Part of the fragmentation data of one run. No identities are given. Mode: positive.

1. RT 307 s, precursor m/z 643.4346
m/e | I
341.210 | 100
342.214 | 17
343.221 | 6
643.435 | 46

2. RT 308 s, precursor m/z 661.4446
m/e | I
137.136 | 2
146.070 | 1
187.145 | 2
189.153 | 2
213.125 | 4
291.073 | 1
313.215 | 10
322.331 | 2
325.215 | 3
329.204 | 3
337.145 | 1
341.210 | 13
342.213 | 8
343.224 | 14
344.230 | 2
357.201 | 4
358.201 | 2
359.223 | 15
360.225 | 2
375.215 | 7
376.226 | 2
425.262 | 1
484.383 | 1
599.445 | 17
600.384 | 1
600.444 | 9
643.438 | 3
661.444 | 100

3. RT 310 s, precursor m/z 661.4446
m/e | I
213.124 | 2
231.059 | 2
243.173 | 2
313.214 | 18
314.216 | 4
322.108 | 2
322.356 | 2
322.890 | 2
325.214 | 5
329.210 | 4
341.208 | 12
342.215 | 7
343.225 | 24
344.231 | 2
357.206 | 6
358.208 | 2
359.133 | 2
359.219 | 13
360.227 | 3
361.228 | 4
375.219 | 7
376.219 | 4
599.391 | 2
599.445 | 14
600.443 | 5
601.455 | 2
629.458 | 2
661.450 | 100

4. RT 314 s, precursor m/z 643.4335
m/e | I
341.210 | 100
342.213 | 18
643.437 | 24

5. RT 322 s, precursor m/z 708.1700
m/e | I
91.057 | 1
147.078 | 1
155.105 | 1
173.125 | 1
224.068 | 1
234.211 | 1
283.041 | 1
283.080 | 1
285.013 | 1
287.015 | 1
287.881 | 1
302.059 | 1
323.111 | 1
335.229 | 1
352.229 | 1
357.068 | 1
358.070 | 1
360.065 | 1
362.014 | 1
371.162 | 1
377.109 | 1
432.075 | 1
433.081 | 1
513.889 | 1
597.421 | 1
631.317 | 1
669.469 | 1
708.172 | 100

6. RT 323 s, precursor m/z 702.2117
m/e | I
73.046 | 18
91.056 | 23
164.094 | 7
167.056 | 33
177.131 | 6
207.027 | 6
223.063 | 39
225.042 | 64
226.044 | 10
239.103 | 6
281.055 | 19
283.032 | 8
285.012 | 40
286.008 | 10
297.085 | 12
299.063 | 100
300.067 | 16
301.062 | 6
355.072 | 84
356.046 | 6
356.072 | 15
359.029 | 25
360.026 | 11
371.105 | 48
372.102 | 14
373.073 | 6
429.093 | 19
445.120 | 10

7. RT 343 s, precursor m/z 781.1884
m/e | I
87.044 | 4
135.119 | 6
149.019 | 3
158.971 | 3
159.111 | 3
168.058 | 4
169.017 | 3
205.065 | 3
223.078 | 5
225.078 | 4
272.919 | 3
286.009 | 3
287.004 | 3
300.061 | 5
301.055 | 7
313.000 | 3
357.080 | 5
366.140 | 4
373.108 | 7
385.163 | 3
389.206 | 4
430.984 | 3
432.081 | 3
460.960 | 5
587.555 | 5
591.098 | 3
616.441 | 5
781.196 | 100

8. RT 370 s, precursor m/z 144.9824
m/e | I
98.948 | 14
103.956 | 5
108.947 | 4
121.967 | 100
129.937 | 7
131.959 | 13

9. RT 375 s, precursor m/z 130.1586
m/e | I
116.972 | 11
130.159 | 100

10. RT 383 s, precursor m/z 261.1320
m/e | I
90.979 | 8
102.914 | 7
102.944 | 7
107.047 | 5
120.086 | 11
132.048 | 7
134.930 | 5
151.112 | 7
154.948 | 8
157.961 | 5
157.983 | 7
164.109 | 5
165.083 | 5
169.082 | 5
170.979 | 10
170.997 | 29
172.959 | 7
174.056 | 4
177.088 | 6
179.104 | 6
191.001 | 7
194.016 | 4
220.168 | 5
223.882 | 5
228.065 | 5
246.038 | 5
251.916 | 5
261.131 | 100

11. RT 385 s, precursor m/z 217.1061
m/e | I
80.948 | 7
94.903 | 17
108.042 | 21
110.913 | 12
122.906 | 6
133.097 | 7
147.930 | 4
195.000 | 14
217.105 | 100

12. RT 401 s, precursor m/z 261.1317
m/e | I
74.937 | 3
79.054 | 5
115.964 | 3
120.923 | 2
148.044 | 3
148.074 | 5
149.063 | 3
152.951 | 3
154.947 | 10
155.963 | 5
156.957 | 3
159.077 | 4
162.981 | 2
170.995 | 12
172.991 | 3
194.011 | 11
200.064 | 3
210.882 | 7
220.157 | 3
228.892 | 3
230.879 | 4
261.133 | 100

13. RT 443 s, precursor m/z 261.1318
m/e | I
80.048 | 5
91.058 | 5
98.034 | 3
105.067 | 4
109.928 | 4
119.047 | 5
122.942 | 3
130.952 | 4
134.930 | 4
143.070 | 4
149.064 | 5
152.954 | 5
154.966 | 4
156.910 | 4
161.094 | 5
164.073 | 4
170.994 | 12
178.931 | 3
189.098 | 3
191.001 | 7
194.011 | 3
203.115 | 4
210.891 | 5
219.128 | 5
220.874 | 4
246.900 | 3
256.889 | 5
261.130 | 100

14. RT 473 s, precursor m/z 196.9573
m/e | I
70.956 | 20
71.930 | 12
72.937 | 23
87.962 | 13
106.995 | 15
118.933 | 8
120.919 | 10
120.944 | 22
125.929 | 10
130.950 | 8
134.916 | 11
134.956 | 100
135.956 | 14
137.945 | 10
140.925 | 12
147.924 | 10
149.920 | 16
150.955 | 11
152.967 | 21
154.931 | 8
155.955 | 8
156.951 | 8
162.895 | 7
168.964 | 28
172.958 | 13
178.950 | 11
178.972 | 11
187.010 | 10

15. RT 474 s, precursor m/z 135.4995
m/e | I
71.928 | 12
72.938 | 49
77.985 | 12
79.024 | 17
86.003 | 45
86.993 | 100
87.908 | 11
87.999 | 13
88.891 | 7
88.952 | 20
88.970 | 17
89.998 | 12
90.948 | 71
92.951 | 13
94.977 | 11
95.008 | 87
96.001 | 73
100.941 | 26
102.951 | 11
104.015 | 38
106.995 | 17
108.011 | 13
108.958 | 93
116.910 | 9
117.978 | 12
118.922 | 8
118.942 | 20
128.936 | 8

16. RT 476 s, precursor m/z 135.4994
m/e | I
71.929 | 4
72.936 | 31
73.936 | 4
74.972 | 4
77.984 | 6
78.984 | 4
86.003 | 25
86.993 | 46
87.904 | 11
90.947 | 44
95.011 | 100
96.000 | 37
97.006 | 17
100.971 | 6
102.929 | 5
104.014 | 47
105.917 | 4
108.009 | 6
108.959 | 19
116.910 | 5
118.930 | 6
120.936 | 7
120.965 | 13
123.945 | 5
123.989 | 5

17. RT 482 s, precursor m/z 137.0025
m/e | I
77.987 | 33
85.986 | 5
86.003 | 17
86.993 | 98
95.009 | 100
95.998 | 71
97.004 | 8
99.006 | 6
104.015 | 53
107.003 | 5
116.006 | 20
125.010 | 13

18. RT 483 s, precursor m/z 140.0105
m/e | I
78.996 | 11
79.019 | 7
85.943 | 4
88.992 | 12
95.951 | 5
97.008 | 100
97.999 | 8
99.003 | 94
115.020 | 11
117.006 | 9
122.945 | 6
122.972 | 11
124.965 | 13
125.001 | 6
125.970 | 13
126.976 | 4

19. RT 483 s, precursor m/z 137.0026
m/e | I
77.987 | 25
78.975 | 5
80.994 | 4
86.004 | 25
86.992 | 72
95.009 | 100
95.999 | 61
97.004 | 10
99.003 | 5
104.014 | 72
108.010 | 6
116.007 | 29
116.996 | 5

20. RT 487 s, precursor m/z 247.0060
m/e | I
90.905 | 7
97.008 | 6
99.007 | 4
108.914 | 10
125.001 | 24
140.998 | 22
143.012 | 40
143.985 | 26
153.864 | 4
153.894 | 22
159.008 | 100
168.917 | 24
168.991 | 27
171.905 | 45
186.929 | 51
187.003 | 69
189.914 | 11
204.940 | 10

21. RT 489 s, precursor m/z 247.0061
m/e | I
90.904 | 8
108.915 | 8
109.979 | 6
125.002 | 21
125.971 | 7
126.927 | 5
140.996 | 23
143.013 | 33
143.983 | 28
153.895 | 21
157.010 | 6
159.007 | 100
168.919 | 29
168.992 | 35
171.904 | 16
171.981 | 6
173.900 | 4
186.929 | 43
186.973 | 4
187.003 | 70
189.916 | 6

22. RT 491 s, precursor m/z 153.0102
m/e | I
72.935 | 6
78.995 | 31
79.021 | 31
87.907 | 7
88.966 | 10
90.948 | 29
90.979 | 7
97.007 | 100
100.944 | 8
101.013 | 29
104.996 | 23
108.961 | 9
108.990 | 10
109.011 | 6
110.020 | 22
120.025 | 6
120.942 | 17
122.968 | 14
123.010 | 12
124.986 | 11
132.016 | 8
135.926 | 7
138.951 | 7
139.003 | 15
140.980 | 23
141.016 | 39
141.987 | 7
150.955 | 6

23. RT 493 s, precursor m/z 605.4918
m/e | I
120.941 | 5
137.925 | 7
152.948 | 26
155.931 | 12
170.959 | 100
172.953 | 5
173.942 | 6
188.968 | 14
247.935 | 8
321.928 | 5
454.943 | 6
544.497 | 6
545.490 | 78
545.991 | 15
546.494 | 7
565.968 | 10
566.486 | 9
575.493 | 16
575.999 | 7
576.497 | 7

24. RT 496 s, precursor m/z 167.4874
m/e | I
71.929 | 22
72.938 | 19
78.992 | 14
79.021 | 25
88.966 | 16
90.948 | 40
92.994 | 28
96.022 | 16
97.008 | 41
100.001 | 95
101.998 | 61
104.016 | 15
108.020 | 32
108.957 | 21
109.005 | 58
111.004 | 40
116.910 | 14
120.944 | 14
123.006 | 15
123.993 | 44
134.922 | 35
134.956 | 100
138.992 | 22
150.952 | 32
152.001 | 15
152.931 | 35
152.968 | 71
157.013 | 17

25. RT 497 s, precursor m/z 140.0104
m/e | I
76.962 | 12
78.995 | 75
79.022 | 10
88.955 | 11
97.009 | 100
99.004 | 72
100.943 | 13
104.996 | 9
107.945 | 9
108.999 | 5
116.965 | 10
118.995 | 8
122.965 | 5
122.985 | 9
124.963 | 49
126.002 | 13
127.969 | 5
134.962 | 10
137.945 | 12

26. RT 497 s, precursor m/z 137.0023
m/e | I
71.004 | 7
77.976 | 11
77.988 | 24
86.001 | 19
86.993 | 100
87.928 | 12
88.969 | 11
95.009 | 98
95.999 | 89
97.007 | 16
98.983 | 8
99.006 | 16
104.014 | 30
105.006 | 6
112.938 | 6
113.019 | 5
116.009 | 33
118.949 | 16
120.964 | 4
124.970 | 6
125.011 | 5
134.943 | 6

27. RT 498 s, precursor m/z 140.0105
m/e | I
78.996 | 37
79.026 | 13
97.008 | 100
99.004 | 24
101.994 | 21
105.891 | 7
108.974 | 5
109.978 | 8
117.018 | 8
118.966 | 7
122.968 | 15
123.980 | 6
124.962 | 29
127.002 | 7
127.950 | 6
128.998 | 6

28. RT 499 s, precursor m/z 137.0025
m/e | I
71.008 | 5
77.988 | 29
86.003 | 51
86.992 | 48
87.997 | 19
88.991 | 7
95.008 | 100
95.998 | 86
97.008 | 16
99.012 | 7
104.014 | 70
104.946 | 6
106.999 | 9
116.009 | 12
119.919 | 4
125.009 | 8

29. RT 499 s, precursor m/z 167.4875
m/e | I
72.934 | 11
78.999 | 17
79.020 | 18
90.949 | 13
90.985 | 8
95.023 | 8
100.001 | 42
100.992 | 15
101.013 | 10
101.999 | 36
108.019 | 37
109.008 | 13
111.004 | 11
116.916 | 7
123.001 | 7
123.992 | 20
134.920 | 25
134.956 | 100
137.017 | 10
138.020 | 25
138.993 | 7
143.020 | 8
144.986 | 7
150.953 | 20
152.930 | 10
152.966 | 37
153.941 | 7
153.965 | 8

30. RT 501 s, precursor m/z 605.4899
m/e | I
137.924 | 13
152.947 | 69
155.934 | 9
168.958 | 6
170.957 | 97
172.955 | 5
173.946 | 9
188.964 | 11
189.965 | 5
190.962 | 6
247.928 | 6
248.917 | 4
321.930 | 7
489.479 | 4
527.486 | 10
536.482 | 5
544.487 | 4
544.987 | 5
545.491 | 100
545.995 | 29
546.487 | 18
565.970 | 14
566.488 | 6
566.972 | 4
575.488 | 23
575.989 | 8
576.489 | 8

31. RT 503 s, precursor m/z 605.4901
m/e | I
95.011 | 4
137.926 | 10
152.948 | 48
154.947 | 4
155.937 | 15
168.962 | 6
170.958 | 68
171.959 | 6
173.946 | 11
188.969 | 11
245.935 | 4
247.934 | 9
265.944 | 4
321.930 | 9
433.946 | 5
536.483 | 6
536.988 | 10
545.488 | 100
545.949 | 6
545.994 | 22
546.484 | 16
565.968 | 13
566.479 | 8
566.944 | 4
575.489 | 17
575.993 | 5
577.000 | 5

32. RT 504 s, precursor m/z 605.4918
m/e | I
95.008 | 4
119.919 | 4
137.921 | 17
150.952 | 5
152.949 | 58
155.936 | 22
168.962 | 8
170.957 | 100
174.945 | 6
188.968 | 15
246.934 | 4
247.935 | 6
259.940 | 5
299.936 | 6
320.929 | 4
386.253 | 5
489.485 | 8
536.484 | 11
544.493 | 9
545.490 | 62
545.987 | 19
546.482 | 23
563.957 | 4
565.971 | 14
566.485 | 22
575.489 | 14
576.490 | 5

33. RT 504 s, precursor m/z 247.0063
m/e | I
90.904 | 16
125.002 | 20
125.971 | 5
126.924 | 5
128.923 | 5
135.928 | 5
140.996 | 11
143.011 | 39
143.985 | 36
153.894 | 21
159.007 | 100
168.919 | 12
168.993 | 29
171.905 | 21
186.927 | 35
187.003 | 62
189.916 | 15
204.938 | 5

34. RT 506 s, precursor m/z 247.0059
m/e | I
79.018 | 9
90.903 | 15
97.007 | 5
108.912 | 15
111.994 | 4
113.921 | 4
125.003 | 29
125.973 | 11
140.996 | 20
141.989 | 7
143.012 | 38
143.985 | 38
153.892 | 14
153.965 | 9
158.984 | 5
159.007 | 100
166.997 | 11
168.918 | 22
168.952 | 5
168.993 | 36
171.903 | 15
185.007 | 10
186.928 | 58
187.002 | 84
187.946 | 5
188.923 | 5
189.917 | 20
204.939 | 9

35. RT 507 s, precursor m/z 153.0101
m/e | I
72.926 | 6
72.937 | 7
78.998 | 31
79.021 | 19
87.906 | 23
88.995 | 6
90.948 | 43
97.008 | 100
97.099 | 6
101.014 | 28
104.995 | 31
105.922 | 5
108.992 | 8
110.019 | 34
118.018 | 28
118.925 | 5
120.938 | 12
122.971 | 11
123.008 | 26
124.983 | 6
125.955 | 8
138.997 | 10
139.037 | 6
140.981 | 31
141.016 | 30
141.986 | 6
142.995 | 8
150.965 | 11

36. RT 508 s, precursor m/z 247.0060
m/e | I
88.994 | 5
90.904 | 12
97.008 | 6
99.003 | 5
125.002 | 19
125.976 | 8
126.926 | 7
140.997 | 30
143.012 | 37
143.984 | 17
153.893 | 8
159.007 | 100
168.919 | 13
168.991 | 21
171.905 | 20
171.976 | 6
186.929 | 43
187.002 | 59
187.917 | 4
189.914 | 11

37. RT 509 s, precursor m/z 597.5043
m/e | I
137.923 | 5
152.943 | 5
154.986 | 9
170.960 | 13
172.991 | 12
175.990 | 4
225.010 | 5
232.895 | 4
395.487 | 13
440.735 | 4
441.878 | 6
444.184 | 5
451.488 | 7
496.194 | 5
498.991 | 7
507.505 | 11
519.497 | 16
519.599 | 6
520.494 | 6
528.497 | 100
529.002 | 28
529.494 | 19
537.493 | 14
539.002 | 4
545.936 | 5
545.998 | 5
546.952 | 5
565.966 | 22

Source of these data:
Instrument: Maxis II HD Bruker q-TOF
Preparation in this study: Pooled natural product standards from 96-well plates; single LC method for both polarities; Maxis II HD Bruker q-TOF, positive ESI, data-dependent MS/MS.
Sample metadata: run type: standard
Project: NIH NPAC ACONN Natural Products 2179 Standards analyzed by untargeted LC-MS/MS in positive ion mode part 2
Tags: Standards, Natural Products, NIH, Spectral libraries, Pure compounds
